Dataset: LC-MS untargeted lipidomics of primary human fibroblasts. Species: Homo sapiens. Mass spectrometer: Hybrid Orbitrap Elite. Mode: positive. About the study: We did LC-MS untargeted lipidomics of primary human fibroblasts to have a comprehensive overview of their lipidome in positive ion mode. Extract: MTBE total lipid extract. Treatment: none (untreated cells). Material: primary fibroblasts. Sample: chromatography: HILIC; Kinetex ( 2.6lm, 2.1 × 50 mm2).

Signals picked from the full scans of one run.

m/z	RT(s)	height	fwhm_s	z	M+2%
540.446	75	7.7e3	9	-	-
433.379	75	7.6e3	6	-	-
247.202	75	7.0e3	3	-	-
644.529	75	6.9e3	14	-	-
227.176	75	6.9e3	6	-	-
498.426	76	1.6e4	8	-	-
259.152	76	1.6e4	7	-	-
526.421	76	1.5e4	8	1	-
541.421	76	1.5e4	20	-	-
556.468	76	1.2e4	16	-	-
553.421	76	1.2e4	12	-	-
586.515	76	1.1e4	8	-	-
451.353	76	8.2e3	14	-	-
475.350	76	7.7e3	4	-	-
485.358	76	7.3e3	9	-	-
598.515	76	7.3e3	13	-	-
419.384	76	7.2e3	7	-	-
778.631	77	1.1e4	9	-	-
572.500	77	1.1e4	12	-	-
600.531	77	1.0e4	7	-	-
555.436	77	1.0e4	21	-	-
331.209	77	9.4e3	16	-	-
354.285	77	8.8e3	7	-	-
249.206	77	6.9e3	27	-	-
794.724	77	6.6e3	10	-	-
393.291	77	6.3e3	4	-	-
403.316	77	5.5e3	8	-	-
682.537	77	5.5e3	15	-	-
497.431	78	1.6e4	12	-	-
469.363	78	1.4e4	19	1	-
439.353	78	1.4e4	7	-	-
540.437	78	1.4e4	10	-	-
638.482	78	1.4e4	14	-	-
558.484	78	1.4e4	9	1	-
377.337	78	1.3e4	11	-	-
750.636	78	1.1e4	12	-	-
360.238	78	1.0e4	25	-	-
555.400	78	9.5e3	12	-	-
423.358	78	8.4e3	5	-	-
336.311	78	7.8e3	21	-	-
